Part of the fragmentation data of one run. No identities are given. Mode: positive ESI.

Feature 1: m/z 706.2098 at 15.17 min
peaks <- data.frame(mz = c(357.069, 355.071, 356.071, 223.064, 281.052, 343.016, 285.011, 341.018, 283.049, 267.000, 225.058, 299.062, 287.007, 359.030, 282.052, 361.027, 301.060, 286.010, 342.019, 149.045, 268.997, 224.065),
  h = c(100, 96, 53, 51, 37, 29, 29, 27, 25, 19, 19, 18, 18, 17, 15, 14, 13, 13, 12, 11, 10, 10))

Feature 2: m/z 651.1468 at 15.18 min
peaks <- data.frame(mz = c(221.085, 149.045, 400.986, 341.019, 475.005, 225.043, 355.071, 147.066, 239.096, 285.011, 281.052, 359.031, 418.995, 299.063, 207.033, 267.001, 167.056),
  h = c(100, 75, 69, 36, 31, 28, 26, 26, 20, 20, 19, 18, 17, 15, 10, 8, 6))

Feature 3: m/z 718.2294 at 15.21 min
peaks <- data.frame(mz = c(669.163, 683.171, 431.087, 447.104, 668.175, 429.050, 430.128, 653.206, 445.150, 373.185, 371.130, 446.093, 355.154, 357.147, 372.162, 521.239),
  h = c(100, 43, 41, 24, 20, 20, 16, 14, 14, 12, 10, 8, 7, 7, 5, 4))

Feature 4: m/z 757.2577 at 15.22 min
peaks <- data.frame(mz = c(739.574, 697.349, 721.795, 672.289, 699.349, 666.905, 627.430, 467.436, 534.888, 669.091, 696.438, 608.368, 539.431, 725.200, 535.869, 683.445, 698.302, 409.236, 716.388, 239.225, 679.286, 596.630),
  h = c(100, 75, 44, 43, 37, 36, 32, 28, 27, 27, 25, 24, 23, 21, 20, 19, 19, 18, 17, 16, 16, 16))

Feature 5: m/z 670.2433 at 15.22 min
peaks <- data.frame(mz = c(355.071, 285.011, 281.053, 221.085, 267.000, 341.019, 299.062, 359.028, 400.986, 149.046, 223.064, 371.103),
  h = c(100, 20, 17, 14, 13, 12, 12, 8, 7, 6, 5, 4))

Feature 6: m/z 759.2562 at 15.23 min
peaks <- data.frame(mz = c(723.442, 741.630, 504.251, 280.990, 699.265, 740.893, 673.733, 623.222, 701.516, 715.282, 413.167, 657.773, 523.273, 749.917, 411.259, 603.440, 339.277, 275.146, 329.144, 724.549, 571.437, 684.687),
  h = c(100, 81, 75, 73, 72, 62, 62, 61, 54, 52, 51, 51, 48, 47, 47, 46, 45, 44, 44, 42, 40, 40))

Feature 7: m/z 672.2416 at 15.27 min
peaks <- data.frame(mz = c(595.137, 355.063, 357.041, 594.252, 371.165, 655.405, 447.220, 341.161, 373.138, 579.022, 356.122),
  h = c(100, 27, 16, 14, 11, 8, 7, 7, 7, 5, 4))

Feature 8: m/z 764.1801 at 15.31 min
peaks <- data.frame(mz = c(536.970, 149.045, 535.973, 534.972, 462.953, 147.066, 221.084, 460.957, 151.042, 402.979, 729.093),
  h = c(100, 34, 25, 23, 18, 11, 8, 6, 6, 5, 4))

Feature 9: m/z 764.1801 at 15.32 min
peaks <- data.frame(mz = c(747.198, 746.565, 657.125, 728.994, 713.130, 745.599, 656.427, 641.147),
  h = c(100, 25, 21, 16, 8, 7, 7, 4))

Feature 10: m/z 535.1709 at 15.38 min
peaks <- data.frame(mz = c(517.176, 526.903, 518.268, 475.165, 477.391, 499.011, 499.656, 527.589, 385.461, 476.444, 461.439, 503.296),
  h = c(100, 23, 19, 10, 10, 9, 8, 6, 5, 5, 4, 4))

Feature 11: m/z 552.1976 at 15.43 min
peaks <- data.frame(mz = c(535.327, 496.386, 534.578, 492.268, 470.431, 494.400, 467.170, 495.423, 422.331, 503.163, 533.664, 371.207, 543.568, 491.525, 532.913, 489.679, 445.253, 440.157, 517.344, 296.297, 540.981, 394.178),
  h = c(100, 38, 23, 19, 18, 11, 10, 10, 9, 9, 8, 7, 7, 6, 6, 5, 5, 5, 5, 5, 5, 4))

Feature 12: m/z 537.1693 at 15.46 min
peaks <- data.frame(mz = c(519.254, 520.104, 518.626, 477.049, 479.090, 528.352, 526.397, 463.028, 492.993, 525.329, 391.424, 407.204, 501.432, 504.208, 251.032, 529.062, 382.173, 495.312, 455.171, 452.848, 281.209, 432.463),
  h = c(100, 50, 40, 20, 19, 14, 13, 9, 8, 8, 7, 7, 7, 7, 7, 6, 6, 6, 6, 6, 6, 5))

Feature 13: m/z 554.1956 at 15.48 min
peaks <- data.frame(mz = c(469.306, 537.405, 536.608, 495.060, 494.316, 470.042, 493.342, 519.395, 522.339, 496.194),
  h = c(100, 78, 28, 13, 9, 9, 6, 6, 5, 5))

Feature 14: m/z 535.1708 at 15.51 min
peaks <- data.frame(mz = c(517.100, 518.225, 499.605, 527.127, 475.045, 477.224, 503.040, 239.134, 221.094, 237.027, 451.137, 497.100),
  h = c(100, 15, 15, 14, 12, 11, 6, 6, 5, 5, 5, 4))

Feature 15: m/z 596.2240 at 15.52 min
peaks <- data.frame(mz = c(237.080, 251.096, 311.099, 223.064),
  h = c(100, 14, 10, 5))

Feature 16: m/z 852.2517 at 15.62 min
peaks <- data.frame(mz = c(817.065, 355.055, 357.016, 356.053, 447.184, 579.020, 373.103, 815.766, 505.049, 445.087, 371.059, 372.111, 446.100),
  h = c(100, 16, 12, 11, 8, 8, 8, 6, 6, 6, 6, 5, 4))

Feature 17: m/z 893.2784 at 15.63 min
peaks <- data.frame(mz = c(607.522, 541.104, 837.584, 375.366, 765.292, 388.294, 599.585, 449.126, 876.631, 495.360, 632.599, 575.538, 835.375, 773.298, 884.339, 463.469, 669.282, 805.715, 825.547, 875.993, 670.608, 447.103),
  h = c(100, 31, 28, 25, 18, 17, 17, 16, 16, 16, 15, 15, 14, 14, 13, 13, 12, 11, 11, 9, 9, 8))

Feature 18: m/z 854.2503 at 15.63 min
peaks <- data.frame(mz = c(819.122, 357.104, 817.663, 356.098, 355.136, 447.142, 505.142, 373.096, 358.088, 581.172, 359.125, 431.127),
  h = c(100, 14, 10, 8, 8, 6, 5, 5, 4, 4, 4, 4))

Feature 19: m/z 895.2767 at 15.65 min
peaks <- data.frame(mz = c(818.079, 451.039, 449.375, 608.426, 543.307, 835.369, 450.144, 598.554, 391.242, 542.114, 747.480, 616.454, 692.879, 810.800, 523.213, 797.708, 886.712, 635.780, 257.188, 600.947, 830.894, 879.559),
  h = c(100, 94, 93, 82, 77, 62, 52, 50, 40, 38, 38, 35, 33, 31, 31, 30, 30, 28, 25, 25, 24, 23))

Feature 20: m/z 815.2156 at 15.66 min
peaks <- data.frame(mz = c(355.065, 797.278, 755.430, 281.017, 388.081, 369.025, 757.323, 540.042, 697.059, 559.224, 717.305, 797.939, 730.416, 482.251, 771.599, 692.636, 791.608, 481.178, 425.087, 756.428, 761.852, 779.516),
  h = c(100, 79, 51, 41, 40, 24, 19, 19, 18, 18, 18, 17, 16, 16, 16, 16, 15, 15, 14, 14, 14, 13))

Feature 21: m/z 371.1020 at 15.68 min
peaks <- data.frame(mz = c(285.011, 355.071, 267.000, 281.052, 149.046, 299.062),
  h = c(100, 84, 65, 10, 5, 5))

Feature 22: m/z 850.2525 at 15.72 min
peaks <- data.frame(mz = c(355.071, 341.019, 285.011, 281.052, 359.030, 267.000, 299.063, 223.065, 149.045, 221.083, 429.093, 250.956, 371.101, 432.971, 140.887, 200.920, 362.755, 109.067, 298.811, 366.817, 214.888, 285.288),
  h = c(100, 48, 34, 34, 24, 18, 15, 14, 9, 7, 7, 6, 5, 5, 5, 5, 5, 4, 4, 4, 4, 4))

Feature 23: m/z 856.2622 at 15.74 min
peaks <- data.frame(mz = c(821.237, 820.199),
  h = c(100, 19))

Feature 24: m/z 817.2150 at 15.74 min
peaks <- data.frame(mz = c(697.516, 800.742, 799.627, 355.013, 757.312, 714.293, 758.454, 809.032, 668.443, 625.759, 759.377, 631.605, 643.473, 371.080, 719.256, 519.147, 683.303, 781.442, 598.201, 257.116, 538.384, 483.277),
  h = c(100, 60, 59, 27, 25, 18, 15, 13, 12, 12, 11, 11, 10, 9, 9, 9, 8, 8, 7, 7, 7, 7))

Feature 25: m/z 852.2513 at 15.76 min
peaks <- data.frame(mz = c(817.103, 355.118, 357.077, 815.768, 371.246, 505.146, 445.115, 356.146, 447.101, 431.187, 579.086, 373.178, 503.198, 372.174, 446.187),
  h = c(100, 19, 14, 12, 8, 8, 8, 7, 6, 6, 6, 5, 5, 5, 4))

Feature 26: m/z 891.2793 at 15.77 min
peaks <- data.frame(mz = c(847.253, 874.952, 561.415, 534.202, 667.306, 355.119, 854.735, 682.186, 830.854, 858.622, 446.076, 701.357, 741.891, 834.043, 549.500, 445.297, 528.084, 788.252, 489.285, 873.166, 713.565, 330.095),
  h = c(100, 85, 74, 63, 56, 53, 50, 49, 38, 35, 31, 31, 31, 28, 20, 19, 18, 17, 16, 13, 9, 9))

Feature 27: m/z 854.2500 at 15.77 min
peaks <- data.frame(mz = c(819.030, 357.019, 447.162, 373.076, 505.160, 358.094, 356.079, 371.066, 817.544, 507.194),
  h = c(100, 17, 8, 7, 7, 6, 6, 5, 5, 5))

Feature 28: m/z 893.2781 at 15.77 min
peaks <- data.frame(mz = c(858.191, 247.250, 821.823, 857.392, 875.719, 703.539, 816.377, 670.450, 398.113, 428.378, 719.703, 836.539, 449.111, 543.330, 534.541, 541.388, 452.957, 615.190, 375.192),
  h = c(100, 72, 63, 60, 58, 56, 52, 50, 47, 45, 40, 32, 29, 27, 23, 21, 19, 17, 10))

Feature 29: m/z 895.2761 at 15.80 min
peaks <- data.frame(mz = c(635.684, 877.412, 698.616, 450.324, 697.550, 856.281, 729.363, 835.339, 283.001, 449.117, 691.212, 558.410, 780.498, 789.155, 850.912, 497.572, 613.610, 801.143, 275.175, 355.356, 663.643, 787.299),
  h = c(100, 52, 33, 20, 20, 18, 18, 18, 15, 15, 14, 13, 12, 12, 12, 11, 11, 10, 10, 9, 9, 9))

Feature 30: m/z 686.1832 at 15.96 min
peaks <- data.frame(mz = c(355.071, 281.052, 223.064, 299.063, 429.090, 225.044, 285.011, 341.019, 267.000, 359.030, 207.033, 297.083, 371.103),
  h = c(100, 57, 56, 32, 17, 16, 16, 14, 10, 9, 7, 6, 4))

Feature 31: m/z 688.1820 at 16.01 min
peaks <- data.frame(mz = c(357.069, 355.071, 223.064, 281.052, 356.072, 283.049, 299.062, 225.056, 282.053, 301.060, 431.088, 224.065, 285.010, 300.063, 343.016, 341.019, 267.000, 207.033, 287.009, 361.028, 429.091, 227.040),
  h = c(100, 82, 80, 66, 44, 43, 34, 31, 24, 23, 22, 21, 19, 13, 13, 12, 12, 11, 10, 8, 8, 8))

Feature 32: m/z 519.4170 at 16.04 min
peaks <- data.frame(mz = c(501.349, 502.331, 461.216, 459.105, 483.328, 487.444, 503.189, 513.486, 435.041, 445.193, 357.090, 462.153, 335.274, 437.161, 223.171, 253.204, 434.009, 477.246, 327.230, 425.258, 281.125, 511.425),
  h = c(100, 32, 32, 29, 23, 16, 15, 14, 14, 13, 13, 13, 11, 10, 10, 10, 9, 9, 8, 8, 8, 8))

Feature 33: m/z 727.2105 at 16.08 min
peaks <- data.frame(mz = c(146.982, 543.438, 521.458, 544.443, 522.459, 667.421, 184.075, 542.480, 178.160, 439.883, 436.349, 414.177, 244.224, 156.153, 441.963),
  h = c(100, 56, 39, 21, 17, 12, 8, 7, 5, 5, 5, 5, 4, 4, 4))

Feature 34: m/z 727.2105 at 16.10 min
peaks <- data.frame(mz = c(667.296, 668.378, 543.489, 710.433, 718.055, 709.512, 708.808),
  h = c(100, 39, 10, 8, 8, 7, 5))

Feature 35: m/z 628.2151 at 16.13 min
peaks <- data.frame(mz = c(373.043, 371.085, 447.107, 372.074, 446.211, 445.092, 357.031, 521.195, 356.010, 355.133, 223.051),
  h = c(100, 67, 60, 41, 24, 19, 13, 11, 7, 5, 5))

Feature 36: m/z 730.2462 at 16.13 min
peaks <- data.frame(mz = c(355.071, 341.019, 359.029, 281.052, 285.011, 429.090, 299.062, 223.064, 266.999, 225.043, 149.045, 221.085, 251.096, 371.102, 147.066, 207.033),
  h = c(100, 57, 36, 28, 25, 18, 16, 15, 14, 11, 11, 8, 7, 5, 4, 4))

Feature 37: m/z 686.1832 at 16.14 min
peaks <- data.frame(mz = c(355.071, 223.064, 281.052, 299.063, 429.090, 225.044, 285.011, 341.019, 267.000, 359.030, 207.033, 297.084, 371.102),
  h = c(100, 58, 56, 32, 18, 17, 16, 14, 10, 7, 7, 6, 4))

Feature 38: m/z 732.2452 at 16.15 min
peaks <- data.frame(mz = c(357.069, 355.071, 356.072, 343.017, 341.018, 359.030, 281.052, 342.020, 361.028, 223.064, 285.010, 149.045, 431.088, 287.008, 267.000, 299.062, 283.050, 282.053, 360.030, 301.059, 225.045, 429.088),
  h = c(100, 86, 57, 54, 54, 32, 31, 30, 30, 27, 26, 25, 22, 21, 19, 19, 18, 16, 15, 13, 12, 12))

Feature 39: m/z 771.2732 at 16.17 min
peaks <- data.frame(mz = c(762.121, 711.181, 727.124, 683.134, 741.436, 735.065, 753.773, 712.608, 409.343, 608.950, 713.479, 452.966, 723.482, 708.532, 686.170, 689.390, 641.214, 546.101, 670.352, 279.112, 717.188, 727.852),
  h = c(100, 96, 89, 57, 57, 55, 53, 51, 50, 49, 48, 47, 46, 43, 43, 43, 42, 42, 41, 41, 40, 38))

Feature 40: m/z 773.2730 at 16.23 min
peaks <- data.frame(mz = c(755.511, 756.721, 728.891, 742.852, 715.345, 763.972, 698.729, 517.535, 685.135, 556.235, 519.179, 688.195, 732.707, 295.876, 725.330, 367.333, 449.332, 584.099, 741.477, 475.394, 631.268, 671.146),
  h = c(100, 79, 43, 41, 30, 21, 20, 17, 17, 16, 16, 16, 16, 15, 14, 13, 13, 13, 13, 11, 11, 9))

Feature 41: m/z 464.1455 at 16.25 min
peaks <- data.frame(mz = c(343.016, 361.027, 431.089, 149.046, 341.018, 342.020, 359.030, 360.029, 151.041, 147.066, 326.982),
  h = c(100, 59, 29, 19, 18, 17, 12, 7, 5, 5, 5))

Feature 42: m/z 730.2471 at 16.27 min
peaks <- data.frame(mz = c(355.071, 341.019, 359.030, 281.052, 285.011, 267.000, 429.089, 223.064, 299.063, 149.045, 225.044, 221.085, 251.096, 371.103, 207.032),
  h = c(100, 60, 34, 25, 24, 18, 17, 16, 16, 13, 10, 8, 8, 7, 5))

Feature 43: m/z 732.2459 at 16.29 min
peaks <- data.frame(mz = c(357.069, 355.071, 356.072, 343.017, 341.019, 281.053, 285.011, 359.028, 361.027, 342.018, 149.046, 299.063, 223.064, 431.089, 287.006, 221.085, 282.053, 266.999, 360.030, 225.043, 283.048, 286.010),
  h = c(100, 83, 59, 51, 50, 34, 31, 31, 30, 29, 22, 22, 18, 18, 17, 16, 16, 16, 16, 15, 14, 11))

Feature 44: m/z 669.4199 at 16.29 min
peaks <- data.frame(mz = c(499.241, 555.305, 611.368, 556.311, 443.158, 385.096, 387.201, 289.350, 115.029, 116.155, 418.868, 236.103, 405.744, 258.888, 496.689, 100.917, 161.920, 165.034, 105.132, 101.107),
  h = c(100, 88, 23, 17, 9, 8, 8, 8, 8, 7, 7, 7, 7, 7, 7, 7, 6, 6, 6, 6))

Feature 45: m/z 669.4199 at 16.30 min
peaks <- data.frame(mz = c(611.342, 651.428, 595.398, 584.227),
  h = c(100, 9, 5, 5))

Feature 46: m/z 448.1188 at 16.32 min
peaks <- data.frame(mz = c(344.017, 362.026, 343.016, 361.029, 342.020, 340.997, 149.045, 360.029, 149.023, 432.087, 151.043, 150.044, 320.378, 324.968, 274.072, 369.418, 201.105, 173.859, 442.876, 385.844, 281.104, 127.067),
  h = c(100, 69, 45, 30, 22, 18, 17, 17, 14, 13, 10, 9, 8, 8, 6, 6, 6, 6, 6, 6, 6, 6))

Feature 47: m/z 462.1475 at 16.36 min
peaks <- data.frame(mz = c(342.020, 360.030, 341.019, 430.091, 359.030, 149.046, 154.081, 223.066, 343.005, 290.010, 449.781, 356.246, 145.017, 304.132, 126.952),
  h = c(100, 57, 40, 27, 22, 19, 5, 5, 5, 5, 5, 5, 4, 4, 4))

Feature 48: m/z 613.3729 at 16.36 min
peaks <- data.frame(mz = c(501.248, 500.245, 557.311, 445.185, 444.183, 556.308, 499.242),
  h = c(100, 47, 28, 10, 8, 6, 5))

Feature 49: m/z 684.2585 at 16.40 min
peaks <- data.frame(mz = c(355.071, 281.052, 285.011, 341.019, 267.000, 299.063, 223.065, 221.085, 359.030, 149.045, 429.090, 400.986, 415.037, 499.241),
  h = c(100, 23, 21, 16, 14, 13, 11, 11, 9, 7, 5, 5, 4, 4))

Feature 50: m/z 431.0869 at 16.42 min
peaks <- data.frame(mz = c(342.968, 341.010, 342.009, 361.009),
  h = c(100, 17, 13, 11))

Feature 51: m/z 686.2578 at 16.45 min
peaks <- data.frame(mz = c(357.069, 355.071, 356.071, 281.052, 343.018, 285.010, 283.050, 287.009, 223.065, 299.063, 221.084, 341.014, 342.016, 267.001, 286.010, 282.052, 301.061, 387.091, 149.045, 361.026, 300.063, 225.061),
  h = c(100, 79, 38, 24, 18, 15, 15, 14, 14, 13, 13, 11, 11, 9, 9, 9, 9, 8, 8, 8, 8, 7))

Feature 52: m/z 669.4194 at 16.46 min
peaks <- data.frame(mz = c(611.414, 651.317, 613.511, 547.609, 609.300, 499.159, 367.046, 429.201, 652.589, 495.408, 407.187, 626.759, 483.272, 584.282, 307.215, 581.536, 627.470, 523.481, 520.210, 521.517, 425.283, 620.129),
  h = c(100, 31, 22, 20, 18, 14, 9, 8, 8, 8, 8, 8, 7, 7, 7, 7, 7, 7, 7, 7, 7, 7))

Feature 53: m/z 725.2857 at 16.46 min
peaks <- data.frame(mz = c(665.521, 666.547, 717.001, 664.531, 707.112, 707.800, 640.099, 680.955),
  h = c(100, 33, 18, 14, 12, 7, 6, 5))

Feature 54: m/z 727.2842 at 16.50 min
peaks <- data.frame(mz = c(667.429, 668.470, 709.492, 695.945, 719.291, 643.184, 653.502, 718.517, 543.412, 710.819, 661.783, 184.078, 421.342, 665.722, 669.275, 597.776, 496.073, 214.099, 683.828, 541.326, 330.871, 557.163),
  h = c(100, 37, 17, 13, 10, 9, 8, 8, 7, 7, 7, 6, 6, 6, 6, 5, 5, 5, 4, 4, 4, 4))

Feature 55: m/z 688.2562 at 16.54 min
peaks <- data.frame(mz = c(597.103, 596.251, 357.147, 359.064, 358.086, 449.166, 670.850, 356.167, 447.073, 373.167),
  h = c(100, 25, 14, 9, 7, 7, 6, 5, 5, 5))

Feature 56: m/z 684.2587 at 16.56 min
peaks <- data.frame(mz = c(355.071, 281.052, 285.011, 299.063, 341.019, 221.085, 223.065, 359.032, 267.000, 149.045, 400.984, 429.091, 239.096, 371.101, 225.045),
  h = c(100, 22, 22, 17, 14, 13, 12, 11, 10, 7, 6, 5, 5, 4, 4))

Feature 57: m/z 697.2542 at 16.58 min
peaks <- data.frame(mz = c(679.427, 608.966, 680.412, 637.358, 475.039, 639.519, 612.115, 610.026, 638.700, 535.023, 666.628, 599.679, 613.066, 423.249, 523.439, 567.410, 311.245, 621.430, 661.465, 476.148, 455.352, 634.061),
  h = c(100, 88, 80, 67, 47, 42, 40, 39, 36, 32, 27, 18, 18, 17, 17, 16, 15, 15, 14, 13, 13, 12))

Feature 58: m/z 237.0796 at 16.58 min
peaks <- data.frame(mz = c(219.220, 179.085, 177.192, 152.151, 209.196, 105.112, 191.176, 160.136, 151.082, 149.111, 201.225, 125.008, 188.153),
  h = c(100, 21, 16, 10, 9, 8, 7, 7, 5, 5, 5, 5, 5))

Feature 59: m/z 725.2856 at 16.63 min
peaks <- data.frame(mz = c(665.474, 707.438, 666.501, 716.985, 717.628, 708.553, 667.449, 689.283, 544.710, 610.774, 695.447, 639.591, 681.868, 637.385, 541.662, 601.677, 640.356, 593.544, 710.994),
  h = c(100, 36, 30, 28, 20, 15, 15, 11, 7, 6, 6, 6, 6, 5, 5, 5, 4, 4, 4))

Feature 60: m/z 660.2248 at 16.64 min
peaks <- data.frame(mz = c(239.077, 237.080, 238.081, 240.078, 241.073, 313.096, 163.061, 165.059),
  h = c(100, 91, 55, 22, 13, 7, 6, 5))

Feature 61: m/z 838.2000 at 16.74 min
peaks <- data.frame(mz = c(803.135, 655.136, 581.128, 653.799, 565.091, 652.868, 787.065),
  h = c(100, 17, 12, 12, 9, 7, 6))

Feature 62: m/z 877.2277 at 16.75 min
peaks <- data.frame(mz = c(859.672, 860.826, 817.276, 845.366, 792.374, 858.956, 819.284, 789.561, 529.193, 757.214, 787.125, 833.364, 838.863, 795.213, 790.707, 841.404, 791.659, 693.027, 477.988, 669.118, 800.737, 687.705),
  h = c(100, 43, 31, 18, 18, 17, 16, 16, 12, 12, 12, 11, 11, 10, 10, 8, 8, 7, 7, 7, 7, 7))

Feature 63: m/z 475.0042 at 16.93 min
peaks <- data.frame(mz = c(475.010, 141.120, 307.131, 99.053, 289.154, 172.184, 317.089, 457.414, 458.767, 303.134, 85.092, 169.210, 335.236, 113.118, 321.155, 419.167, 456.763, 415.134, 417.275, 459.963, 439.509, 418.373),
  h = c(100, 20, 19, 17, 16, 15, 14, 13, 13, 13, 12, 11, 10, 9, 9, 8, 7, 6, 5, 5, 4, 4))

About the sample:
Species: Homo sapiens
Mass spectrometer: LTQ Velos ETD
Preparation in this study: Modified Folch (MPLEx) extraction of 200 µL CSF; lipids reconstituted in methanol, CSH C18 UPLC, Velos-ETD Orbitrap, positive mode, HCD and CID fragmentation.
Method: lipidomics LC-MS/MS positive mode
Material: cerebrospinal fluid
Clinical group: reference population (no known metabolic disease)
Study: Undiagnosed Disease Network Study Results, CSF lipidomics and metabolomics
